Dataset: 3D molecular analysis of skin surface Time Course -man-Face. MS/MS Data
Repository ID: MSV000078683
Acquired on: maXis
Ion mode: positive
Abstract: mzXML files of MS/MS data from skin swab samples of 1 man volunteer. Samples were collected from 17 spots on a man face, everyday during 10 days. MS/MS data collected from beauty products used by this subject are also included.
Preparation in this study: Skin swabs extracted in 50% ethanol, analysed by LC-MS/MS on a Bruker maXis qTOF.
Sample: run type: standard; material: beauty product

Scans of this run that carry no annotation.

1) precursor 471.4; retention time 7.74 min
471.3:100 356.7:33 227.0:31 471.2:31 133.0:28 469.3:26 413.2:24 180.9:23 386.2:21 147.6:19

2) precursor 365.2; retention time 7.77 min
227.0:100 159.0:57 365.1:54 214.7:39 331.3:33 331.2:32 363.3:29 145.1:25 365.2:25 233.1:23

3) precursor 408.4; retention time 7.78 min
250.2:100 266.2:95 220.2:51 340.0:42 321.2:39 405.1:38 178.1:38 309.2:38 239.2:36 392.3:36

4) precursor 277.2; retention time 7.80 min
277.1:100 237.2:38 222.9:37 149.0:36 277.2:36 217.1:30 254.1:29 143.9:27 275.1:22 257.1:18

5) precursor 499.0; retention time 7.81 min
226.9:100 294.9:27 296.9:22 362.9:22 137.0:21 496.3:20 496.8:20 498.8:20 466.3:19 322.8:19

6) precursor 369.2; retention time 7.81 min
369.3:100 301.2:59 332.4:44 367.2:44 329.3:41 369.3:31 246.8:31 273.2:28 299.2:15 184.1:5

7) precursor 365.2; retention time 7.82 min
365.1:100 264.3:41 294.2:39 79.0:35 227.0:34 284.2:32 363.3:31 159.0:29 156.5:26 365.2:26

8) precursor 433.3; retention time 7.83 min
353.3:100 354.3:16 184.9:11 244.1:10 433.3:10 369.2:10 431.2:8 150.5:8 226.9:8 311.3:8

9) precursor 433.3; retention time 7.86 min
353.3:100 354.3:38 227.0:34 431.2:18 267.0:15 409.3:15 433.4:15 228.0:14 184.9:14 294.9:14

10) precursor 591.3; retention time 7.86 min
455.2:100 456.2:44 591.2:27 142.9:21 342.2:14 524.3:14 255.9:13 221.2:12 131.4:12 588.5:12

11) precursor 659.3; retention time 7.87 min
591.2:100 656.3:41 245.1:39 393.2:37 455.2:36 270.3:36 226.9:34 229.1:34 523.2:34 592.2:34

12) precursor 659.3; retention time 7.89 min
455.2:100 591.2:28 592.2:22 649.2:17 465.2:17 179.4:16 125.4:16 250.2:15 303.1:15 412.7:15

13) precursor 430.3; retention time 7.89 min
353.3:100 227.0:81 427.3:76 430.3:43 331.3:35 354.3:25 159.0:24 354.3:24 362.9:23 428.3:23

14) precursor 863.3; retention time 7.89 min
455.2:100 318.0:55 145.1:48 301.2:45 456.3:44 832.5:44 728.8:43 226.9:42 727.2:42 216.9:41

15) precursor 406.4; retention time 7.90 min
406.3:100 361.3:78 221.2:58 96.5:34 136.1:33 297.2:32 340.9:31 99.9:29 360.3:29 151.6:25

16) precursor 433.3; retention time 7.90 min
353.3:100 227.0:42 355.3:28 433.3:24 378.2:21 433.2:18 155.9:16 159.0:15 390.3:13 431.3:13

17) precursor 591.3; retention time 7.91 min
455.2:100 589.4:34 348.4:23 589.3:23 186.9:22 240.2:19 355.2:19 571.3:19 194.6:18 454.9:17

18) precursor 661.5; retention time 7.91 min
455.2:100 661.4:89 591.2:36 524.8:28 431.5:27 642.8:24 134.7:24 502.2:24 631.5:23 276.2:22

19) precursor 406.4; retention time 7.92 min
406.3:100 360.3:24 250.2:15 403.4:9 371.9:9 207.2:9 359.3:8 103.6:8 264.2:8 221.2:8

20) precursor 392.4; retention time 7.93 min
392.3:100 355.2:52 353.3:48 331.1:43 89.0:33 392.1:28 392.5:24 357.3:23 386.9:23 390.3:20

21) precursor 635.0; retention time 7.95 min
362.9:100 430.9:60 484.3:27 455.3:24 634.7:23 159.0:23 633.4:21 134.0:20 329.2:20 432.9:20

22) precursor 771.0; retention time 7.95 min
227.0:100 362.9:75 499.9:72 430.9:71 498.9:66 406.3:64 517.3:47 750.5:47 702.9:46 159.0:43

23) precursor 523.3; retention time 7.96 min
455.2:100 456.2:83 457.2:30 261.1:27 521.4:27 190.6:22 270.3:22 222.0:22 523.2:21 277.9:21

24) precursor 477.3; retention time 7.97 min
397.3:100 477.3:62 398.3:37 474.8:23 384.1:20 399.3:16 475.3:15 357.7:13 129.4:13 367.2:13

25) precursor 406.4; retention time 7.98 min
406.3:100 360.3:83 315.9:65 387.3:58 165.1:55 406.2:52 135.0:49 337.1:49 266.2:47 362.9:47

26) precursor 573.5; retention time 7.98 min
573.4:100 571.1:39 298.9:31 396.3:29 303.1:27 570.4:25 362.9:23 466.9:23 498.9:23 249.1:22

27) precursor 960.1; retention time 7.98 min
960.0:100 889.0:24 455.3:23 116.3:21 839.2:21 362.9:20 958.3:20 366.9:19 712.4:19 381.2:18

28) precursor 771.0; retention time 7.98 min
362.9:100 430.9:83 226.9:62 634.9:60 729.4:50 705.3:48 228.0:44 500.3:41 702.9:41 245.0:40

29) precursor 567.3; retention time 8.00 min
499.3:100 362.9:36 142.9:32 227.0:26 430.9:23 304.5:21 363.0:18 499.3:18 500.3:18 132.6:17

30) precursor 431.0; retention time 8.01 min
227.0:100 353.3:27 294.9:22 228.0:19 430.8:17 171.0:16 290.6:16 429.3:15 431.3:15 133.2:14

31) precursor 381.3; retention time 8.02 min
381.3:100 246.8:17 174.9:16 305.2:16 379.2:14 331.8:14 259.4:12 307.1:11 159.0:10 379.2:10

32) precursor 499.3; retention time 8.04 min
499.3:100 226.9:25 142.9:11 362.9:9 430.9:7 499.4:6 294.9:4 419.3:4 497.3:3 496.3:3

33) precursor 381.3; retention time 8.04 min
381.3:100 378.3:20 381.1:16 381.3:16 260.7:13 340.2:13 378.3:11 379.2:11 377.3:11 243.9:6

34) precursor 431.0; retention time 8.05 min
227.0:100 353.3:51 159.0:25 430.8:24 431.3:24 229.0:23 296.2:23 275.1:22 421.3:22 431.2:22

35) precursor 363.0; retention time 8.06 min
159.0:100 227.0:79 340.2:49 291.3:43 208.2:41 363.3:35 363.2:33 161.3:31 265.1:28 361.2:27

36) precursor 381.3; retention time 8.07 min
381.3:100 350.5:18 341.3:17 379.3:16 159.8:15 379.3:13 363.2:11 100.9:11 377.7:10 100.8:5

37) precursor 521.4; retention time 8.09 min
441.4:100 442.4:17 455.2:13 286.1:12 138.1:10 336.9:10 356.7:10 389.0:10 455.2:10 125.2:9

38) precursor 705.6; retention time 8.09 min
705.5:100 430.9:26 498.9:23 499.3:22 566.9:16 164.9:14 431.9:10 635.1:10 702.5:10 159.0:10

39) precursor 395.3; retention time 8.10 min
395.2:100 393.3:66 208.6:29 266.5:26 113.8:25 393.2:24 262.9:22 393.2:21 277.1:20 327.2:18

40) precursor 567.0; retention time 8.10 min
499.3:100 430.9:82 227.0:59 362.9:43 312.2:35 159.0:29 294.9:26 485.4:23 142.9:21 456.3:21

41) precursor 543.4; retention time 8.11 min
543.3:100 541.0:11 543.4:11 144.9:9 142.9:9 543.2:9 503.3:8 294.9:7 475.1:7 177.0:7

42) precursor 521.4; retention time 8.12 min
441.4:100 521.3:32 443.4:20 441.4:19 197.3:19 320.9:18 521.4:17 221.8:16 348.5:16 442.4:16

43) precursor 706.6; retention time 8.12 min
706.5:100 430.9:54 337.1:25 641.1:25 707.0:24 250.2:23 501.3:22 325.3:22 566.9:22 158.0:20

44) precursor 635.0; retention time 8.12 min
362.9:100 430.9:70 499.3:70 633.5:70 159.0:54 227.0:49 501.3:39 566.9:37 498.9:34 498.9:32

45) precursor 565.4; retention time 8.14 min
485.4:100 227.0:57 486.4:39 499.3:33 500.3:33 430.9:30 487.4:25 362.9:23 142.9:20 551.5:19

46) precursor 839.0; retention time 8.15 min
499.3:100 159.0:83 438.2:70 566.9:62 727.9:55 835.1:52 141.0:51 228.0:51 544.3:51 770.9:51

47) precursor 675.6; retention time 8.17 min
675.5:100 675.4:36 227.0:35 362.9:29 543.3:27 419.2:26 427.3:25 673.5:22 611.3:21 671.5:21

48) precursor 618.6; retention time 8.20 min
618.5:100 277.9:19 615.4:19 236.0:17 389.2:16 615.4:16 487.4:14 432.2:13 618.4:13 250.2:13

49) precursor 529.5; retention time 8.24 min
529.4:100 495.4:6 460.2:5 527.7:5 426.8:5 273.1:4 79.1:4 171.1:4 463.2:4 494.3:4

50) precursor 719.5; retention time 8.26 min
719.4:100 599.4:28 719.5:13 600.5:12 719.5:12 717.5:11 719.5:11 229.7:10 365.2:10 132.1:9

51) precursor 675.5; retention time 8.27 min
675.4:100 555.4:30 672.0:29 608.9:23 195.1:22 672.5:21 271.0:20 675.5:20 472.9:19 672.6:19

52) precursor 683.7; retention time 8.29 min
353.3:100 681.4:37 681.6:26 80.6:25 142.9:24 210.1:24 570.9:24 480.9:23 547.8:23 544.3:22

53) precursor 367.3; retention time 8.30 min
367.3:100 365.1:31 350.2:11 179.2:10 309.3:10 301.2:9 314.6:9 211.2:8 322.0:8 364.3:8

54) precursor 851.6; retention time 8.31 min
851.5:100 851.6:20 715.8:16 309.1:16 507.4:14 552.0:13 848.4:13 159.0:12 226.9:12 750.5:12

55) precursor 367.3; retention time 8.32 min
367.3:100 365.1:33 291.5:11 162.1:10 362.0:9 166.0:9 288.7:9 367.2:8 351.3:7 180.0:7

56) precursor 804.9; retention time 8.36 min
227.0:100 362.9:84 687.5:78 159.0:68 804.9:68 770.8:67 109.1:62 804.7:58 736.8:51 277.2:48

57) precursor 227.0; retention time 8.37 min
159.0:100 227.1:30 161.0:29 157.0:29 156.9:28 212.1:25 114.5:24 146.0:23 143.0:22 144.0:22

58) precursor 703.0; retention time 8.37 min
430.9:100 227.0:36 498.9:32 277.2:24 159.0:22 80.7:21 362.9:21 678.8:21 699.4:21 162.9:20

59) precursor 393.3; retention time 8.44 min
393.3:100 95.3:10 353.3:10 159.0:10 370.3:9 166.7:8 350.3:8 391.2:7 195.2:7 393.2:7

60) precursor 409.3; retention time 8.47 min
376.7:100 402.4:96 409.3:94 409.3:85 228.0:81 316.7:77 372.2:75 222.1:73 407.3:67 250.2:65

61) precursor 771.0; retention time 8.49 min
430.9:100 498.9:80 634.9:62 226.9:50 768.8:40 313.8:38 97.7:33 767.5:32 159.0:28 230.9:28

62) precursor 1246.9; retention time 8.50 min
227.0:100 1246.7:47 1110.8:45 140.7:42 217.1:38 430.9:37 1111.8:37 974.9:36 1155.2:36 777.6:34

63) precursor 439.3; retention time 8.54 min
439.2:100 439.3:33 372.2:27 218.9:25 437.3:22 374.3:22 133.4:20 405.7:19 371.2:18 301.2:17

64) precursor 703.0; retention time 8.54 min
430.9:100 362.9:99 159.0:60 227.0:49 498.9:40 295.0:39 431.9:35 566.9:34 634.9:33 634.9:31

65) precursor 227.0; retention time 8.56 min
159.0:100 227.1:49 91.0:36 164.0:35 225.1:35 227.1:34 158.5:26 173.1:24 77.5:16 206.9:9

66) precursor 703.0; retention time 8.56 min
430.9:100 498.9:63 362.9:60 159.0:54 227.0:47 393.3:43 566.9:40 565.1:35 700.0:27 294.9:27

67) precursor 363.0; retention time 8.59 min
227.0:100 361.3:76 159.0:75 360.3:67 224.3:48 164.7:42 361.4:40 91.0:39 99.2:34 157.3:29

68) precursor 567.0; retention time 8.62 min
362.9:100 227.0:88 430.9:67 363.9:44 294.9:40 564.7:35 564.4:34 564.0:34 564.4:33 318.0:25

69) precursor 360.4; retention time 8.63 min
360.3:100 159.0:33 227.0:27 121.1:11 231.1:9 327.2:9 360.2:8 169.2:8 227.9:8 171.1:7

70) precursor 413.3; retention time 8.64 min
413.3:100 411.3:34 411.3:22 411.3:21 371.2:20 377.3:20 147.2:17 226.4:16 413.3:15 325.1:14

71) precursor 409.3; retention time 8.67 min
162.9:100 406.7:94 409.2:90 409.3:80 407.2:76 295.9:62 334.2:62 407.3:52 206.1:32 264.1:24

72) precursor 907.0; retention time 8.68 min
226.9:100 634.9:73 770.8:43 362.9:37 839.9:37 159.0:34 879.1:29 541.4:25 834.6:25 246.6:24

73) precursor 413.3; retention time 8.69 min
413.3:100 413.3:49 411.3:41 411.2:38 230.9:35 371.2:31 413.2:26 413.2:26 413.4:26 301.1:25

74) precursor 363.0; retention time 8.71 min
227.0:100 360.3:71 361.3:32 119.4:29 340.1:27 254.0:25 159.0:24 213.5:23 84.6:22 361.2:20

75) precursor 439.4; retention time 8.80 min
439.3:100 118.3:17 289.8:16 345.0:15 439.2:13 439.4:12 326.0:12 369.3:12 371.1:12 394.0:12

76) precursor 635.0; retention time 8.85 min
227.0:100 362.9:86 159.0:85 430.9:79 633.4:36 294.9:34 498.9:30 406.9:28 633.0:28 437.2:28

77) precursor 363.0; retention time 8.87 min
226.9:100 159.0:47 113.1:20 193.6:16 363.2:14 135.5:13 360.3:13 361.3:12 228.0:12 361.2:12

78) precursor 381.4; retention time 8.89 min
381.3:100 173.1:8 227.0:8 301.2:8 145.9:7 102.6:7 159.0:7 174.9:7 146.0:6 210.1:6

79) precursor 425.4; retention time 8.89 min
425.4:100 425.2:13 232.6:12 306.9:11 336.8:11 360.4:10 165.8:10 307.8:10 357.1:10 425.3:9

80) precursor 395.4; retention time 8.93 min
393.3:100 395.3:40 384.2:15 264.5:15 227.0:14 314.2:14 182.7:13 329.3:13 244.0:12 395.2:11

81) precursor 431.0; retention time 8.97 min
227.0:100 159.0:11 363.9:10 362.9:9 215.3:9 431.3:8 245.2:8 277.8:7 167.6:7 150.4:7

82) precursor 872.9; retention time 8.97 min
227.0:100 870.6:55 448.4:50 808.1:41 566.9:41 257.0:40 325.3:40 844.0:40 734.0:38 430.9:37

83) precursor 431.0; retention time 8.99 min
227.0:100 228.0:14 362.9:12 428.2:10 320.8:9 92.7:9 183.8:8 360.3:8 294.9:8 91.0:8

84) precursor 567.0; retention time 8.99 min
430.9:100 362.9:91 227.0:33 432.9:30 159.0:21 296.0:13 208.1:13 228.0:13 294.9:13 393.3:13

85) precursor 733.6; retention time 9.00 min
733.5:100 227.0:37 430.9:32 348.3:28 498.9:27 97.1:23 295.0:23 106.8:22 105.3:22 352.8:22

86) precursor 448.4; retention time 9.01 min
448.4:100 263.1:22 244.9:18 361.9:17 445.3:16 179.0:15 398.4:15 313.2:14 259.0:13 242.9:12

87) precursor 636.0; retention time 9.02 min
362.9:100 227.0:83 430.9:83 159.0:31 431.9:27 294.9:18 634.4:17 364.9:17 566.9:17 617.9:14

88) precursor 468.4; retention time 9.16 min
466.3:100 468.3:49 108.0:45 468.4:45 401.3:43 435.7:43 444.2:42 226.9:41 353.3:41 109.7:32

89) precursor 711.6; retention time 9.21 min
711.5:100 709.8:47 395.2:43 325.3:41 159.0:40 175.7:40 371.2:39 372.2:39 120.6:38 359.2:37

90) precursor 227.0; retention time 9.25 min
159.0:100 226.9:28 158.8:19 83.2:18 157.8:18 124.0:11

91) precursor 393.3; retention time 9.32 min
393.3:100 393.2:20 313.3:16 91.0:14 257.0:14 357.0:14 391.2:13 134.1:13 391.3:12 391.4:12

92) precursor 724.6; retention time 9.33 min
724.5:100 722.0:29 721.5:28 632.9:25 135.1:24 339.0:23 450.2:23 362.9:22 685.4:21 570.9:20

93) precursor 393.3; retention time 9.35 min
393.3:100 393.2:31 159.0:17 393.4:17 325.2:13 248.8:12 166.1:11 352.8:11 181.0:10 89.3:10

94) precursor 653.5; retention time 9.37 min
653.5:100 527.5:28 227.0:27 653.3:20 311.3:19 362.9:18 653.8:18 605.0:17 266.1:17 604.7:17

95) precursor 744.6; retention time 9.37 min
710.5:100 711.0:56 711.5:39 227.0:35 718.9:31 742.5:30 570.0:28 711.1:28 709.5:27 711.8:25

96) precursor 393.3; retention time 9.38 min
393.3:100 281.2:17 393.2:16 355.1:15 329.3:14 370.8:14 191.0:13 140.7:13 183.6:13 329.2:12

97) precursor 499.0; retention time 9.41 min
227.0:100 362.9:35 430.9:19 227.0:15 466.3:10 226.8:10 410.5:9 496.3:9 229.0:8 91.0:8

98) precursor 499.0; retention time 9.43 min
227.0:100 430.9:27 362.9:20 388.8:11 499.4:11 498.9:10 230.9:10 363.9:10 294.9:10 497.4:9

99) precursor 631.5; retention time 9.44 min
631.4:100 226.9:62 430.9:61 498.9:58 362.9:43 566.6:23 159.0:19 566.0:18 631.5:18 629.4:17

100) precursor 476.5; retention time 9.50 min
476.4:100 227.0:12 254.2:7 471.1:6 473.3:6 460.5:6 474.3:6 442.2:6 321.0:5 254.3:5
